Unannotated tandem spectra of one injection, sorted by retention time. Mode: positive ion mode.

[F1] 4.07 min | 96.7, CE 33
mz <- c(68.9, 96.9)
intensity <- c(1, 100)

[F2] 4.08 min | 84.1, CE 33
mz <- c(83.0, 84.0)
intensity <- c(7, 100)

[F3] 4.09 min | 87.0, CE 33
mz <- c(68.9, 86.9)
intensity <- c(1, 100)

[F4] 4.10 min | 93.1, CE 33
mz <- c(60.8, 92.8)
intensity <- c(2, 100)

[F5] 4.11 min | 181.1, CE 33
mz <- c(133.0, 134.0, 163.1)
intensity <- c(10, 15, 100)

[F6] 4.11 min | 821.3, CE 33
mz <- c(303.2, 583.6, 627.4, 641.6, 659.3, 789.3, 803.5)
intensity <- c(5, 5, 42, 21, 100, 8, 29)

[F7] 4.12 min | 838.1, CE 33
mz <- c(514.6, 641.6, 642.6, 643.7, 674.0, 674.7, 675.7, 676.7, 713.0, 714.2, 715.4, 744.1, 746.8, 748.5, 749.8, 755.1, 755.7, 756.6, 760.9, 764.0, 772.7, 774.3, 786.6, 791.4, 792.8, 804.4, 805.4, 806.6, 807.7, 809.8, 813.1, 817.2, 818.7, 819.6, 820.6, 821.6)
intensity <- c(23, 15, 10, 12, 25, 28, 13, 13, 11, 75, 20, 19, 12, 12, 13, 9, 11, 13, 19, 14, 22, 13, 10, 14, 9, 44, 76, 100, 11, 12, 12, 11, 51, 99, 37, 11)

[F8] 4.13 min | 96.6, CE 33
mz <- c(69.0, 96.9)
intensity <- c(1, 100)

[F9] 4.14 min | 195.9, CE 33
mz <- c(133.9, 163.2, 164.0, 178.0)
intensity <- c(7, 26, 100, 4)

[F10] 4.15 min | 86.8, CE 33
mz <- c(85.9, 86.8)
intensity <- c(100, 99)

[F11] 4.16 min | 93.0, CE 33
mz <- c(56.8, 60.0, 60.8, 75.0, 92.8)
intensity <- c(1, 1, 4, 1, 100)

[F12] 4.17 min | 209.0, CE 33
mz <- c(109.0, 123.0, 135.0, 153.1, 173.2, 191.1)
intensity <- c(32, 6, 15, 13, 5, 100)

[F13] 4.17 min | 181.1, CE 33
mz <- c(132.0, 133.0, 134.0, 135.1, 148.9, 162.0, 163.0)
intensity <- c(4, 64, 100, 22, 6, 4, 38)

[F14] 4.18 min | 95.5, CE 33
mz <- c(67.9, 92.9, 95.8)
intensity <- c(1, 1, 100)

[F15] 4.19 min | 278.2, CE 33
mz <- c(90.8, 105.0, 116.9, 155.1, 191.1, 233.2, 234.3)
intensity <- c(15, 13, 17, 11, 12, 100, 17)

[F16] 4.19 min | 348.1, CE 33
mz <- c(209.2, 313.1, 331.0)
intensity <- c(9, 13, 100)

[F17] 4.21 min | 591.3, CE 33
mz <- c(278.2)
intensity <- c(100)

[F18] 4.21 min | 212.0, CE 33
mz <- c(194.0, 195.1)
intensity <- c(6, 100)

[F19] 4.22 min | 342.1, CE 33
mz <- c(325.2)
intensity <- c(100)

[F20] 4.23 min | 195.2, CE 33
mz <- c(133.9, 135.0)
intensity <- c(100, 25)

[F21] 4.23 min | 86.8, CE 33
mz <- c(85.9, 86.8)
intensity <- c(88, 100)

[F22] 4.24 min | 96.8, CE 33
mz <- c(54.9, 69.0, 97.0)
intensity <- c(1, 1, 100)

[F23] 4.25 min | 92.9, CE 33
mz <- c(60.0, 64.9, 92.9)
intensity <- c(1, 1, 100)

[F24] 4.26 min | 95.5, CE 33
mz <- c(94.9, 95.8)
intensity <- c(62, 100)

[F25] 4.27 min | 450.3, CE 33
mz <- c(433.4)
intensity <- c(100)

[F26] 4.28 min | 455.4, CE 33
mz <- c(239.2, 311.3, 327.2, 328.3, 367.3, 368.4, 385.3, 411.3, 412.4, 436.4, 437.3)
intensity <- c(6, 11, 100, 12, 13, 8, 12, 32, 6, 5, 12)

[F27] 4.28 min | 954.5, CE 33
mz <- c(627.3, 639.4, 669.7, 760.5, 792.5, 793.6, 831.4, 922.5)
intensity <- c(9, 9, 6, 11, 100, 6, 17, 10)

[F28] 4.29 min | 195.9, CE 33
mz <- c(134.0, 135.1, 162.9, 163.9, 177.2, 178.1, 181.7)
intensity <- c(30, 13, 19, 100, 5, 5, 5)

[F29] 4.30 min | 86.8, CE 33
mz <- c(68.9, 86.8)
intensity <- c(1, 100)

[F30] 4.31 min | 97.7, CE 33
mz <- c(69.0, 69.9, 97.9)
intensity <- c(2, 1, 100)

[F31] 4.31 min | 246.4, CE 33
mz <- c(87.9, 102.1, 106.1, 202.1, 228.2, 229.2)
intensity <- c(15, 13, 17, 5, 100, 17)

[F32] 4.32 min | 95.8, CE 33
mz <- c(94.9, 95.8)
intensity <- c(77, 100)

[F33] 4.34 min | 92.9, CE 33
mz <- c(60.9, 73.8, 75.8, 93.0)
intensity <- c(5, 1, 1, 100)

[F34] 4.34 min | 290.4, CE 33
mz <- c(228.2, 229.2, 272.3)
intensity <- c(100, 15, 12)

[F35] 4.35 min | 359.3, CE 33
mz <- c(312.4, 313.3, 314.3, 316.5, 317.3)
intensity <- c(19, 100, 11, 8, 24)

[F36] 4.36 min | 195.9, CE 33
mz <- c(134.0, 135.1, 163.0, 164.0, 177.0, 181.8)
intensity <- c(8, 4, 17, 100, 4, 5)

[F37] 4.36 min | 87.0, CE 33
mz <- c(57.0, 68.9, 70.0, 86.8)
intensity <- c(1, 1, 1, 100)

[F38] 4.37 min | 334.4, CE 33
mz <- c(228.3, 229.3, 272.4, 273.3, 316.4)
intensity <- c(35, 4, 100, 14, 10)

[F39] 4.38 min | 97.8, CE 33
mz <- c(54.9, 69.0, 97.9)
intensity <- c(3, 2, 100)

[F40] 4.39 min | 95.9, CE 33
mz <- c(94.9, 95.8)
intensity <- c(50, 100)

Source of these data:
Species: Nicotiana tabacum
This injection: strain: White Burley; material: leaf; method: LC-MS positive ion mode, Thermo LTQ
Title: M-CMV infected Nicotiana tabacum
Accession: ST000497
